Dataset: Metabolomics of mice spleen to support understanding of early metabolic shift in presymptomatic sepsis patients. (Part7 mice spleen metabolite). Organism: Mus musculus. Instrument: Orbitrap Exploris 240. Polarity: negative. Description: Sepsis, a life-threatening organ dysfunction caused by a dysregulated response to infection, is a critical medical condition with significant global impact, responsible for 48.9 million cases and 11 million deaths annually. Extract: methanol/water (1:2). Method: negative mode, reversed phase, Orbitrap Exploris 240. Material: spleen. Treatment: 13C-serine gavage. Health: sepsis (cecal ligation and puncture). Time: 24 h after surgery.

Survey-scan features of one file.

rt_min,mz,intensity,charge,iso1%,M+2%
5.93,128.878,1.2e5,-,-,-
5.93,258.916,7.6e4,-,-,-
5.93,185.845,7.0e4,-,-,-
5.93,182.897,6.9e4,-,-,-
5.93,425.100,6.6e4,-,-,-
5.94,311.107,5.8e5,1,17,-
5.94,343.130,3.9e5,1,23,-
5.94,875.428,1.7e5,1,63,-
5.94,358.198,9.9e4,-,-,-
5.94,457.123,9.0e4,-,-,-
5.94,390.096,8.8e4,-,-,-
5.94,431.288,7.6e4,-,-,-
5.94,456.030,7.5e4,-,-,-
5.94,356.183,7.3e4,-,-,-
5.94,530.205,7.1e4,-,-,-
5.95,548.208,5.4e5,1,38,-
5.95,516.341,4.6e5,1,28,-
5.95,276.102,4.3e5,1,10,-
5.95,354.021,4.0e5,-,-,-
5.95,329.081,3.6e5,-,-,-
5.95,319.052,3.1e5,-,-,-
5.95,355.028,2.9e5,-,-,-
5.95,400.170,2.5e5,1,23,-
5.95,356.017,2.1e5,-,-,-
5.95,312.079,2.0e5,-,-,-
5.95,172.991,1.9e5,-,-,-
5.95,343.148,1.8e5,-,-,-
5.95,357.025,1.8e5,-,-,-
5.95,297.143,1.7e5,-,-,-
5.95,244.076,1.5e5,-,-,-
5.95,370.084,1.2e5,-,-,-
5.95,328.073,1.2e5,-,-,-
5.95,331.081,1.1e5,-,-,-
5.95,372.083,1.0e5,-,-,-
5.95,321.049,9.0e4,-,-,-
5.95,475.011,9.0e4,-,-,-
5.95,230.153,8.7e4,-,-,-
5.95,541.271,8.3e4,-,-,-
5.95,397.068,8.0e4,-,-,-
5.95,513.238,8.0e4,-,-,-
5.95,378.035,7.1e4,-,-,-
5.96,538.165,2.2e5,-,-,-
5.96,322.154,2.0e5,1,18,31
5.96,332.183,1.3e5,-,-,-
5.96,727.343,1.1e5,1,47,-
5.96,481.143,1.0e5,-,-,-
5.96,359.183,9.9e4,-,-,-
5.96,446.176,7.6e4,-,-,-
5.96,562.346,7.5e4,-,-,-
5.96,368.160,7.3e4,-,-,-
5.96,265.133,6.9e4,-,-,-
5.96,494.239,6.6e4,-,-,-
5.96,405.143,6.5e4,-,-,-
5.97,542.205,2.7e5,-,-,-
5.97,328.188,2.3e5,1,17,-
5.97,323.125,2.2e5,-,-,-
5.97,380.194,1.7e5,-,-,-
5.97,314.135,1.2e5,-,-,-
5.97,287.125,1.2e5,-,-,-
5.97,334.189,1.2e5,-,-,-
5.97,355.199,1.1e5,-,-,-
5.98,481.242,3.1e5,-,-,-
5.98,358.047,2.6e5,-,-,-
5.98,313.049,2.3e5,-,-,-
5.98,281.112,2.0e5,-,-,-
5.98,663.265,1.9e5,-,-,-
5.98,349.026,1.4e5,-,-,-
5.98,348.018,1.2e5,-,-,-
5.98,359.055,1.2e5,-,-,-
5.98,354.052,9.3e4,-,-,-
5.98,128.035,8.0e4,-,-,-
5.98,342.052,7.5e4,-,-,-
5.99,444.196,2.2e5,1,26,-
5.99,408.178,1.9e5,1,24,-
5.99,413.204,1.0e5,-,-,-
5.99,350.172,1.0e5,-,-,-
5.99,267.111,9.6e4,-,-,-
5.99,582.290,9.5e4,-,-,-
5.99,677.304,7.0e4,-,-,-
5.99,277.141,6.7e4,-,-,-
5.99,500.284,6.5e4,-,-,-
6.00,267.081,4.6e5,-,-,-
6.00,288.157,1.7e5,1,20,-
6.00,721.307,1.4e5,1,34,-
6.00,643.379,8.7e4,-,-,-
6.02,344.031,2.9e5,-,-,-
6.02,345.039,2.8e5,-,-,-
6.02,267.096,2.4e5,-,-,-
6.02,210.077,2.3e5,-,-,-
6.02,299.034,1.9e5,-,-,-
6.02,546.315,1.9e5,-,-,-
6.02,335.011,1.6e5,-,-,-
6.02,183.114,1.5e5,-,-,-
6.02,334.002,1.2e5,-,-,-
6.02,340.037,1.2e5,-,-,-
6.02,513.219,1.1e5,-,-,-
6.02,576.326,1.0e5,-,-,-
6.02,363.189,9.9e4,-,-,-
6.02,393.191,9.1e4,-,-,-
6.02,338.149,7.7e4,-,-,-
6.02,413.027,7.4e4,-,-,-
6.02,337.007,6.6e4,-,-,-
6.03,875.427,4.0e5,1,43,-
6.03,414.186,3.9e5,1,19,-
6.03,457.192,2.5e5,-,-,-
6.03,291.102,2.3e5,-,-,-
6.03,336.170,2.2e5,1,16,30
6.03,379.175,1.3e5,-,-,-
6.03,343.995,1.0e5,-,-,-
6.03,399.111,9.6e4,-,-,-
6.03,651.782,8.7e4,-,-,-
6.04,464.265,5.3e5,1,20,31
6.04,491.284,2.8e5,1,23,-
6.04,542.281,2.5e5,1,25,-
6.04,534.297,2.3e5,-,-,-
6.04,308.138,1.8e5,-,-,-
6.04,371.230,9.7e4,-,-,-
6.04,386.155,8.2e4,-,-,-
6.04,422.118,7.5e4,-,-,-
6.04,780.438,7.1e4,-,-,-
6.05,332.014,4.4e5,-,-,-
6.05,321.985,3.6e5,-,-,-
6.05,474.294,2.8e5,-,-,-
6.05,319.097,2.6e5,-,-,-
6.05,520.112,2.6e5,-,-,-
6.05,240.135,2.3e5,-,-,-
6.05,648.354,2.0e5,2,72,-
6.05,428.288,1.8e5,-,-,-
6.05,322.993,1.8e5,-,-,-
6.05,287.016,1.4e5,-,-,-
6.05,328.019,1.2e5,-,-,-
6.05,323.982,1.1e5,-,-,-
6.05,357.961,9.2e4,-,-,-
6.05,318.167,8.3e4,-,-,-
6.05,794.417,6.6e4,-,-,-
6.05,359.958,6.6e4,-,-,-
6.06,527.255,4.5e5,-,-,-
6.06,639.348,3.9e5,1,30,-
6.06,538.119,3.2e5,-,-,-
6.06,594.760,2.8e5,2,72,-
6.06,461.244,1.7e5,1,25,-
6.06,341.000,1.6e5,1,20,-
6.06,357.214,1.5e5,-,-,-
6.06,129.056,1.4e5,-,-,-
6.06,407.143,1.2e5,-,-,-
6.06,269.073,1.2e5,-,-,-
6.06,353.029,9.3e4,-,-,-
6.06,373.173,8.7e4,-,-,-
6.06,678.347,7.3e4,-,-,-
6.07,350.021,4.9e5,-,-,-
6.07,348.160,3.7e5,-,-,-
6.07,351.029,3.1e5,-,-,-
6.07,254.114,3.0e5,-,-,-
6.07,581.321,2.4e5,-,-,-
6.07,581.256,2.4e5,1,44,-
6.07,339.992,2.1e5,-,-,-
6.07,692.362,1.9e5,2,56,-
6.07,680.879,1.8e5,-,-,-
6.07,344.183,1.6e5,-,-,-
6.07,514.213,1.5e5,-,-,-
6.07,947.521,1.3e5,2,117,-
6.07,750.427,1.1e5,1,27,-
6.07,436.197,1.1e5,-,-,-
6.07,375.969,1.0e5,-,-,-
6.07,521.182,1.0e5,-,-,-
6.07,463.216,9.2e4,-,-,-
6.07,422.193,8.8e4,-,-,-
6.07,462.151,8.7e4,-,-,-
6.07,376.976,8.3e4,-,-,-
6.07,419.016,7.2e4,-,-,-
6.07,341.989,7.1e4,-,-,-
6.07,277.100,6.9e4,-,-,-
6.07,334.144,6.7e4,-,-,-
6.08,392.108,3.4e5,-,-,-
6.08,378.040,2.1e5,-,-,-
6.08,443.176,1.6e5,-,-,-
6.08,541.372,1.5e5,-,-,-
6.08,369.214,1.5e5,1,36,-
6.08,709.329,1.2e5,-,-,-
6.08,411.225,1.1e5,-,-,-
6.08,329.183,1.1e5,-,-,-
6.08,346.102,9.8e4,-,-,-
6.08,258.146,9.3e4,-,-,-
6.08,261.088,7.3e4,-,-,-
6.08,800.407,6.5e4,-,-,-
6.09,741.358,3.6e5,1,36,-
6.09,272.162,2.9e5,-,-,-
6.09,423.037,2.8e5,-,-,-
6.09,316.188,2.8e5,-,-,-
6.09,582.290,2.4e5,1,34,-
6.09,582.318,2.0e5,1,35,-
6.09,304.134,1.4e5,-,-,-
6.09,428.252,1.4e5,-,-,-
6.09,430.181,9.2e4,-,-,-
6.09,368.010,6.8e4,-,-,-
6.10,366.180,5.2e5,1,14,30
6.10,393.199,4.2e5,-,-,-
6.10,376.188,3.5e5,1,21,-
6.10,102.949,3.3e5,-,-,-
6.10,475.126,2.4e5,-,-,-
6.10,465.097,2.0e5,-,-,-
6.10,302.172,1.7e5,-,-,-
6.10,455.068,1.5e5,-,-,-
6.10,389.187,1.5e5,-,-,-
6.10,564.308,1.4e5,-,-,-
6.10,530.239,1.1e5,2,48,-
6.10,171.012,1.1e5,-,-,-
6.10,669.401,9.5e4,-,-,-
6.10,532.335,9.5e4,-,-,-
6.10,808.432,6.6e4,-,-,-
6.11,374.078,4.5e5,1,18,-
6.11,357.251,4.2e5,1,16,-
6.11,560.367,3.7e5,1,23,-
6.11,364.049,1.6e5,-,-,-
6.11,433.210,1.5e5,-,-,-
6.11,430.129,1.3e5,-,-,-
6.11,356.200,1.2e5,-,-,-
6.11,489.294,7.9e4,-,-,-
6.11,355.028,7.2e4,-,-,-
6.12,288.157,3.6e5,1,16,-
6.12,320.162,2.1e5,-,-,-
6.12,366.015,1.6e5,-,-,-
6.12,624.357,7.3e4,-,-,-
6.12,321.018,6.7e4,-,-,-
6.14,394.198,2.0e5,1,17,-
6.14,308.125,1.9e5,-,-,-
6.14,463.260,1.9e5,-,-,-
6.14,277.086,1.5e5,-,-,-
6.14,315.117,9.8e4,-,-,-
6.14,698.314,9.1e4,-,-,-
6.14,355.199,8.9e4,-,-,-
6.14,132.868,8.4e4,-,-,-
6.14,336.120,7.7e4,-,-,-
6.15,274.120,4.8e5,-,-,-
6.15,405.026,4.0e5,1,20,-
6.15,286.177,3.7e5,-,-,-
6.15,360.029,3.6e5,-,-,-
6.15,374.097,3.0e5,-,-,-
6.15,328.092,3.0e5,-,-,-
6.15,245.114,2.4e5,-,-,-
6.15,414.186,1.9e5,-,-,-
6.15,401.032,1.8e5,-,-,-
6.15,591.316,1.4e5,-,-,-
6.15,394.998,1.2e5,-,-,-
6.15,471.208,9.1e4,-,-,-
6.15,548.311,8.2e4,-,-,-
6.15,428.016,7.0e4,-,-,-
6.16,464.165,4.7e5,1,21,-
6.16,386.149,4.2e5,-,-,-
6.16,349.013,3.5e5,-,-,-
6.16,629.316,3.5e5,1,26,-
6.16,416.194,3.2e5,-,-,-
6.16,396.178,2.7e5,-,-,-
6.16,530.356,2.7e5,-,-,-
6.16,348.005,2.6e5,-,-,-
6.16,385.257,2.4e5,-,-,-
6.16,413.168,1.9e5,-,-,-
6.16,343.149,1.8e5,-,-,-
6.16,457.303,1.8e5,-,-,-
6.16,564.117,1.8e5,-,-,-
6.16,431.288,1.7e5,-,-,-
6.16,563.111,1.7e5,-,-,-
6.16,378.167,1.6e5,-,-,-
6.16,370.084,1.4e5,-,-,-
6.16,532.163,1.3e5,-,-,-
6.16,364.188,1.3e5,-,-,-
6.16,230.153,1.3e5,-,-,-
6.16,318.147,1.1e5,-,-,-
6.16,271.070,1.1e5,-,-,-
6.16,312.193,9.3e4,-,-,-
6.16,338.984,9.1e4,-,-,-
6.16,398.184,9.0e4,-,-,-
6.16,205.035,7.7e4,-,-,-
6.16,506.944,7.3e4,-,-,-
6.16,394.011,7.2e4,-,-,-
6.17,346.209,4.6e5,-,-,-
6.17,371.230,3.4e5,-,-,-
6.17,372.214,3.1e5,-,-,-
6.17,451.168,3.0e5,-,-,-
6.17,300.204,2.9e5,-,-,-
6.17,403.183,2.8e5,-,-,-
6.17,518.320,2.4e5,-,-,-
6.17,366.215,2.0e5,-,-,-
6.17,329.081,1.9e5,-,-,-
6.17,814.423,1.4e5,-,-,-
6.17,324.134,1.4e5,-,-,-
6.17,407.207,1.4e5,-,-,-
6.17,485.223,1.2e5,-,-,-
6.17,297.143,1.1e5,-,-,-
6.17,573.753,1.1e5,-,-,-
6.17,558.236,8.9e4,-,-,-
6.17,145.051,8.4e4,-,-,-
6.17,319.052,8.2e4,-,-,-
6.18,148.044,4.1e5,-,-,-
6.18,465.272,4.1e5,-,-,-
6.18,453.226,2.8e5,-,-,-
6.18,713.376,2.4e5,-,-,-
6.18,526.231,2.3e5,-,-,-
6.18,783.474,1.9e5,1,45,-
6.18,782.405,1.1e5,-,-,-
6.18,330.983,9.7e4,-,-,-
6.18,289.979,8.5e4,-,-,-
6.18,118.993,8.0e4,-,-,-
6.18,334.977,8.0e4,-,-,-
6.18,318.167,7.9e4,-,-,-
6.18,356.182,6.9e4,-,-,-
6.19,142.051,4.1e5,-,-,-
6.19,495.283,3.0e5,-,-,-
6.19,335.034,2.9e5,-,-,-
6.19,117.056,2.2e5,-,-,-
6.19,303.096,2.0e5,-,-,-
6.19,560.114,1.8e5,-,-,-
6.19,889.443,1.6e5,1,53,-
6.19,849.448,1.6e5,1,49,-
6.19,229.119,1.5e5,-,-,-
6.19,376.037,1.5e5,-,-,-
6.19,710.364,1.2e5,-,-,-
6.19,349.102,1.2e5,-,-,-
6.19,336.157,1.1e5,-,-,-
6.19,236.106,1.0e5,-,-,-
6.19,360.981,9.5e4,-,-,-
6.19,359.973,9.2e4,-,-,-
6.19,554.284,8.1e4,-,-,-
6.19,234.061,7.1e4,-,-,-
6.20,399.189,5.7e5,1,18,-
6.20,554.147,4.8e5,1,40,-
6.20,584.158,4.0e5,-,-,-
6.20,590.124,3.7e5,1,37,-
6.20,365.044,3.0e5,1,18,33
6.20,333.107,2.4e5,-,-,-
6.20,568.300,2.3e5,1,27,-
6.20,620.135,2.3e5,-,-,-
6.20,370.002,2.1e5,1,24,-
6.20,432.153,2.0e5,-,-,-
6.20,338.149,1.9e5,-,-,-
6.20,746.421,1.8e5,-,-,-
6.20,355.015,1.6e5,-,-,-
6.20,325.005,1.6e5,-,-,-
6.20,523.220,1.3e5,-,-,-
6.20,360.042,1.3e5,-,-,-
6.20,538.235,1.3e5,2,65,-
6.20,390.992,1.2e5,-,-,-
6.20,328.116,1.2e5,-,-,-
6.20,493.234,9.9e4,-,-,-
6.20,433.032,9.9e4,-,-,-
6.20,494.274,9.5e4,-,-,-
6.20,389.984,9.3e4,-,-,-
6.20,164.072,8.8e4,-,-,-
6.20,291.116,8.7e4,-,-,-
6.20,430.210,8.0e4,-,-,-
6.20,391.981,7.6e4,-,-,-
6.20,480.964,6.9e4,-,-,-
6.20,173.082,6.5e4,-,-,-
6.21,316.152,5.3e5,1,12,-
6.21,386.154,4.9e5,-,-,-
6.21,508.278,3.7e5,-,-,-
6.21,354.007,3.2e5,-,-,-
6.21,436.197,3.0e5,-,-,-
6.21,129.056,2.9e5,-,-,-
6.21,514.214,2.7e5,-,-,-
6.21,259.130,2.3e5,-,-,-
6.21,484.197,2.1e5,-,-,-
6.21,463.220,1.8e5,1,47,-
6.21,542.283,1.5e5,-,-,-
6.21,562.214,1.4e5,-,-,-
6.21,308.139,1.4e5,-,-,-
6.21,400.220,1.3e5,-,-,-
6.21,511.216,1.2e5,-,-,-
6.21,335.157,1.1e5,-,-,-
6.21,356.004,1.0e5,-,-,-
6.21,545.330,9.4e4,-,-,-
6.21,291.102,7.8e4,-,-,-
6.21,470.310,7.2e4,-,-,-
6.22,392.183,3.8e5,1,19,-
6.22,330.167,2.1e5,-,-,-
6.22,416.165,2.1e5,1,17,-
6.22,380.146,1.5e5,-,-,-
6.22,747.369,1.5e5,1,46,-
6.22,641.400,1.4e5,-,-,-
6.22,340.146,8.3e4,-,-,-
6.22,542.245,6.8e4,-,-,-
6.23,501.218,3.9e5,-,-,-
6.23,423.202,3.0e5,-,-,-
6.23,225.897,2.8e5,-,-,-
6.23,302.172,2.1e5,-,-,-
6.23,450.221,1.4e5,-,-,-
6.23,387.225,1.2e5,-,-,-
6.23,425.198,7.7e4,-,-,-
6.25,790.390,5.4e5,1,51,11
6.25,322.141,2.3e5,-,-,-
6.25,406.050,2.2e5,1,18,-
6.25,135.902,2.1e5,-,-,-
6.25,331.141,1.6e5,-,-,-
6.25,498.341,1.6e5,-,-,-
6.25,400.134,1.4e5,-,-,-
6.25,322.118,1.1e5,-,-,-
6.25,402.150,1.1e5,-,-,-
6.25,396.021,1.1e5,-,-,-
6.25,373.209,1.1e5,-,-,-
6.25,391.199,9.5e4,-,-,-
